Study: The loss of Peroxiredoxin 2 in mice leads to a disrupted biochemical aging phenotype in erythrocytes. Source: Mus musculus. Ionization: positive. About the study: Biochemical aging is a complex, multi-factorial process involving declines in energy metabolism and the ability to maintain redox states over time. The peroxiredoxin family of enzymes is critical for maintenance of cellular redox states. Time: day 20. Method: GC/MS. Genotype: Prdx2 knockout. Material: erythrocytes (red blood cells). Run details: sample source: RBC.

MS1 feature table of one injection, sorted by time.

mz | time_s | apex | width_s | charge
231.3 | 181 | 9.6e4 | 2 | -
141.6 | 182 | 3.0e5 | 2 | -
232.7 | 182 | 1.3e5 | 2 | -
250.2 | 182 | 1.2e5 | 1 | -
216.7 | 183 | 3.0e5 | 1 | -
241.2 | 183 | 2.8e5 | 1 | -
160.3 | 183 | 1.3e5 | 1 | -
215.0 | 183 | 1.2e5 | 1 | -
203.3 | 183 | 8.7e4 | 2 | -
283.1 | 183 | 6.3e4 | 2 | -
282.1 | 184 | 7.8e4 | 3 | -
166.1 | 186 | 2.5e5 | 1 | 1
165.6 | 186 | 1.7e5 | 2 | -
117.8 | 186 | 8.2e4 | 2 | -
96.6 | 186 | 7.4e4 | 3 | -
88.3 | 186 | 6.4e4 | 2 | -
145.2 | 187 | 3.0e5 | 2 | -
128.7 | 187 | 1.2e5 | 2 | -
142.1 | 187 | 1.1e5 | 1 | -
158.2 | 187 | 1.5e5 | 1 | -
159.2 | 187 | 1.5e5 | 1 | -
95.8 | 187 | 6.8e4 | 5 | -
96.2 | 187 | 9.5e4 | 6 | -
121.1 | 188 | 1.2e5 | 1 | -
256.8 | 189 | 6.6e4 | 2 | -
98.1 | 189 | 1.3e5 | 4 | -
144.4 | 190 | 8.8e4 | 2 | -
123.0 | 190 | 7.3e4 | 1 | -
52.1 | 190 | 2.9e5 | 1 | -
137.0 | 190 | 2.7e5 | 1 | -
79.1 | 190 | 2.4e5 | 1 | -
150.2 | 190 | 1.8e5 | 2 | -
65.1 | 190 | 1.6e5 | 1 | -
51.1 | 190 | 1.5e5 | 1 | -
66.9 | 190 | 1.5e5 | 4 | -
206.4 | 190 | 1.5e5 | 4 | -
103.1 | 190 | 1.3e5 | 2 | -
180.2 | 190 | 1.3e5 | 1 | -
107.0 | 190 | 1.2e5 | 1 | -
92.1 | 190 | 9.4e4 | 2 | -
83.2 | 190 | 7.5e4 | 2 | -
183.1 | 191 | 3.0e5 | 1 | -
115.0 | 191 | 2.2e5 | 2 | -
139.0 | 191 | 2.1e5 | 1 | -
150.0 | 191 | 1.9e5 | 1 | -
67.2 | 191 | 1.9e5 | 1 | -
132.1 | 191 | 1.5e5 | 2 | -
53.1 | 191 | 1.4e5 | 2 | -
95.1 | 191 | 1.4e5 | 1 | -
118.2 | 191 | 1.1e5 | 4 | -
94.0 | 191 | 8.8e4 | 1 | -
50.3 | 191 | 8.1e4 | 2 | -
122.1 | 191 | 6.8e4 | 1 | -
88.1 | 191 | 1.5e5 | 2 | -
283.2 | 191 | 6.8e4 | 5 | -
60.1 | 191 | 2.2e5 | 1 | -
209.1 | 192 | 1.1e5 | 6 | -
68.1 | 192 | 7.9e4 | 2 | -
115.4 | 192 | 2.5e5 | 2 | -
282.2 | 192 | 1.2e5 | 2 | -
114.5 | 192 | 7.6e4 | 2 | -
50.4 | 193 | 7.6e4 | 2 | -
280.8 | 194 | 1.3e5 | 3 | -
83.9 | 194 | 1.2e5 | 3 | -
96.0 | 195 | 1.7e5 | 2 | -
194.2 | 195 | 1.1e5 | 5 | 1
145.5 | 195 | 7.1e4 | 2 | -
111.9 | 196 | 8.8e4 | 1 | -
132.4 | 196 | 6.9e4 | 1 | -
119.6 | 196 | 1.2e5 | 1 | -
176.1 | 196 | 7.3e4 | 2 | -
52.3 | 196 | 7.3e4 | 2 | -
149.9 | 197 | 6.8e4 | 2 | -
117.1 | 197 | 2.9e5 | 1 | -
95.0 | 197 | 2.8e5 | 1 | -
150.5 | 197 | 2.7e5 | 2 | -
93.1 | 197 | 2.6e5 | 1 | -
153.1 | 197 | 2.3e5 | 2 | 1
83.1 | 197 | 1.3e5 | 1 | -
158.1 | 197 | 1.2e5 | 1 | -
78.9 | 197 | 8.9e4 | 2 | -
94.1 | 197 | 7.3e4 | 1 | -
54.2 | 198 | 1.2e5 | 1 | -
115.0 | 198 | 1.2e5 | 3 | -
159.1 | 198 | 8.6e4 | 1 | 1
68.1 | 198 | 1.0e5 | 2 | -
102.1 | 198 | 7.1e4 | 1 | -
203.6 | 198 | 1.5e5 | 2 | -
116.1 | 198 | 1.4e5 | 2 | -
187.5 | 198 | 1.3e5 | 2 | -
88.2 | 198 | 3.1e5 | 1 | -
196.2 | 198 | 3.0e5 | 1 | -
208.1 | 198 | 2.9e5 | 2 | -
133.2 | 198 | 2.0e5 | 3 | 1
86.1 | 198 | 1.2e5 | 3 | -
87.2 | 198 | 1.1e5 | 2 | -
139.2 | 198 | 7.4e4 | 1 | -
257.2 | 198 | 8.2e4 | 2 | -
61.1 | 198 | 7.2e4 | 2 | -
202.5 | 198 | 6.9e4 | 1 | -
